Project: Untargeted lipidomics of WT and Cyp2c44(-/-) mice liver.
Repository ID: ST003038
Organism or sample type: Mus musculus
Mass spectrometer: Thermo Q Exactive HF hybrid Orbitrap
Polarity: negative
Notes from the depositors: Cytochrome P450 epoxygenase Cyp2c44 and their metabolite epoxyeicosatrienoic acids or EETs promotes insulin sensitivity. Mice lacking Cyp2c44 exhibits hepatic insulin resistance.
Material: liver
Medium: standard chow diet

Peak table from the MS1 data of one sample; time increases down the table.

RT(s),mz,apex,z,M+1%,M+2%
259,503.0693,2.1e5,-,-,-
259,497.5105,2.0e5,-,-,-
259,489.2765,1.6e5,-,-,-
259,569.3689,1.6e5,-,-,-
260,509.2672,1.2e6,1,32,-
260,653.3014,2.5e5,-,-,-
260,499.3074,2.3e5,-,-,-
260,343.2488,1.1e5,-,-,-
260,214.9693,1.1e5,-,-,-
260,389.2338,1.0e5,-,-,-
261,1067.6113,3.0e5,1,70,-
261,359.2233,2.5e5,-,-,-
261,528.3094,2.0e5,-,-,-
261,504.3333,1.2e5,-,-,-
261,615.4099,9.5e4,-,-,-
263,369.3015,1.2e6,1,27,-
263,656.3179,3.6e5,1,31,-
263,1131.6637,2.4e5,-,-,-
263,486.3435,2.1e5,1,42,-
263,423.3122,1.8e5,1,37,-
263,578.3025,1.8e5,1,47,-
263,977.5647,1.7e5,-,-,-
263,200.1197,1.4e5,-,-,-
263,305.1764,1.1e5,-,-,-
263,443.3021,1.1e5,-,-,-
264,468.3336,1.3e6,1,26,5
264,371.2596,4.8e5,1,22,-
264,395.3172,3.8e5,1,25,-
264,953.5646,3.3e5,-,-,-
265,544.2663,4.0e5,1,23,-
265,493.2634,3.4e5,-,-,-
265,430.3173,2.9e5,-,-,-
265,280.2366,1.3e5,-,-,-
265,621.3042,1.2e5,-,-,-
265,335.2239,1.0e5,-,-,-
265,422.3285,9.9e4,-,-,-
266,311.2600,4.5e5,1,23,-
266,381.3018,4.5e5,1,25,-
266,325.1850,2.5e5,-,-,-
266,552.2740,2.5e5,-,-,-
266,359.1508,1.1e5,-,-,-
269,317.2128,4.0e5,1,23,-
269,371.3174,2.4e5,1,22,-
269,620.2607,1.8e5,-,-,-
269,594.2810,1.2e5,-,-,-
270,411.3122,7.6e5,1,25,-
270,568.2652,3.0e5,1,27,-
270,1001.5643,2.9e5,1,58,-
270,500.0714,1.4e5,-,-,-
270,429.3226,1.3e5,-,-,-
270,416.3383,1.2e5,-,-,-
271,1019.6118,1.1e6,1,56,-
271,1083.6642,1.0e6,1,56,-
271,632.3180,6.9e5,1,32,-
271,469.3540,6.2e5,1,26,-
271,504.3099,4.6e5,1,23,-
271,412.2533,4.5e5,1,29,-
271,379.2860,4.5e5,1,23,-
271,554.3027,3.8e5,1,24,27
271,458.2372,1.2e5,-,-,-
271,343.2858,1.1e5,-,-,-
272,485.2672,4.6e5,1,31,-
272,243.1966,4.2e5,-,-,-
272,313.2756,2.6e5,-,-,-
272,480.3330,1.6e5,-,-,-
272,678.3095,1.2e5,-,-,-
272,581.3197,9.5e4,-,-,-
273,321.2442,7.3e5,1,21,-
273,441.3228,6.2e5,1,25,-
273,552.3319,5.3e5,1,30,-
273,407.2922,3.4e5,-,-,-
273,527.3585,1.8e5,1,39,-
273,627.4108,1.0e5,-,-,-
273,433.2086,9.6e4,-,-,-
275,341.2704,2.4e5,-,-,-
275,337.2393,1.4e5,-,-,-
275,347.2365,9.8e4,-,-,-
275,471.3489,9.4e4,-,-,-
276,571.2890,1.1e6,1,32,8
276,542.3483,1.3e5,-,-,-
277,297.2443,1.1e6,1,20,-
277,496.2689,5.6e5,1,27,-
278,313.2395,8.4e5,1,20,-
278,434.2375,6.6e5,1,23,-
278,345.2444,4.6e5,1,28,-
278,528.2740,2.2e5,-,-,-
279,317.2130,4.7e5,1,23,-
279,544.2666,4.2e5,1,24,-
279,371.2598,3.2e5,-,-,-
279,953.5654,2.5e5,-,-,-
280,461.2682,7.7e5,1,30,-
280,392.2928,2.0e5,-,-,-
282,293.2128,6.9e5,1,22,-
282,1021.6279,2.4e5,-,-,-
282,464.2785,1.1e5,-,-,-
283,341.2130,9.0e5,1,26,-
283,438.2633,7.2e5,1,23,-
283,658.3344,4.8e5,1,34,-
283,257.2126,3.0e5,-,-,-
283,1135.6958,2.5e5,-,-,-
283,580.3184,2.2e5,-,-,-
283,406.2734,1.8e5,-,-,-
283,530.3247,1.5e5,-,-,-
283,415.2709,9.8e4,-,-,-
284,347.2599,6.7e5,1,23,-
284,493.2970,2.1e5,-,-,-
284,525.3652,1.2e5,-,-,-
288,299.2600,3.6e5,1,21,-
289,552.3319,1.4e6,1,34,-
289,339.2008,5.7e5,1,22,9
289,225.0132,1.2e5,-,-,-
290,597.3050,6.0e5,1,32,-
290,323.2601,5.6e5,1,22,-
290,317.2131,4.7e5,-,-,-
290,469.3332,1.4e5,-,-,-
291,640.3625,7.8e5,1,34,-
291,653.3020,3.0e5,1,44,-
291,522.2842,2.2e5,1,25,-
291,570.2814,2.0e5,-,-,-
291,669.3255,1.1e5,1,37,-
292,341.2131,1.0e6,1,24,-
292,366.2655,3.3e5,-,-,-
292,339.2548,1.8e5,-,-,-
292,311.2602,1.7e5,-,-,-
292,578.3468,1.1e5,1,56,-
294,506.2891,9.5e5,1,28,-
294,509.2889,8.6e5,1,27,-
294,381.3019,5.1e5,1,25,-
294,428.2815,2.1e5,1,40,-
294,445.2730,1.1e5,-,-,-
295,374.3283,3.1e5,-,-,-
295,325.2756,1.6e5,-,-,-
295,337.2066,1.5e5,-,-,-
296,483.2736,1.4e6,1,24,5
296,479.3383,1.7e5,-,-,-
296,310.2397,1.6e5,-,-,-
296,554.3415,9.2e4,-,-,-
297,464.2785,1.3e6,1,25,-
297,373.2754,8.0e5,1,23,-
297,490.2967,5.1e5,-,-,-
297,271.2281,4.0e5,1,19,-
297,438.2690,2.3e5,-,-,-
297,373.1663,1.8e5,-,-,-
298,269.2124,1.3e6,1,17,-
298,614.3461,1.0e6,1,31,-
298,384.2553,6.8e5,1,34,-
298,608.3185,6.4e5,1,27,-
298,1035.6644,5.6e5,-,-,-
298,480.2738,4.3e5,-,-,-
298,347.2599,4.2e5,1,25,-
298,480.3099,3.9e5,1,34,-
298,264.1608,3.2e5,1,14,-
298,418.3083,3.1e5,-,-,-
298,530.3031,3.0e5,-,-,-
298,552.3098,2.9e5,-,-,-
298,676.3059,9.9e4,-,-,-
300,321.2443,2.9e5,1,23,-
300,590.3120,2.1e5,-,-,-
300,393.3018,1.5e5,-,-,-
301,451.3438,3.8e5,1,33,-
301,535.2936,2.5e5,1,39,-
301,345.2443,2.3e5,-,-,-
301,550.3523,1.8e5,-,-,-
302,798.4429,1.9e5,1,41,-
303,444.3339,8.3e5,1,25,-
303,299.0967,3.9e5,-,-,-
303,344.0941,2.9e5,-,-,-
303,640.3625,2.5e5,-,-,-
303,784.4267,2.4e5,1,44,-
303,539.3217,1.7e5,-,-,-
303,248.9608,1.5e5,-,-,-
303,487.2837,1.2e5,-,-,-
303,570.2814,1.0e5,-,-,-
303,301.2392,9.2e4,-,-,-
304,371.2600,1.1e5,-,-,-
306,526.2947,1.5e6,1,30,-
306,532.3051,4.8e5,-,-,-
306,392.2640,1.9e5,-,-,-
306,460.2838,1.5e5,-,-,-
307,954.4474,1.2e5,-,-,-
307,407.3171,1.0e5,-,-,-
308,616.3615,1.4e6,1,35,-
308,509.2890,2.7e5,-,-,-
308,520.2663,2.6e5,1,23,-
308,466.2966,1.7e5,1,48,-
308,337.2758,1.2e5,-,-,-
308,768.3952,1.2e5,-,-,-
309,696.3729,5.0e5,1,41,-
309,380.2811,3.1e5,-,-,-
309,973.6270,2.3e5,1,54,-
309,890.4682,1.6e5,1,48,-
309,710.3898,1.1e5,-,-,-
309,680.3783,9.7e4,1,61,-
310,634.3338,6.6e5,-,-,-
310,383.2811,4.1e5,1,27,-
310,360.2552,2.8e5,-,-,-
310,506.2889,1.7e5,-,-,-
310,1010.5109,1.6e5,1,47,-
310,572.3845,1.5e5,-,-,-
310,923.4605,1.1e5,-,-,-
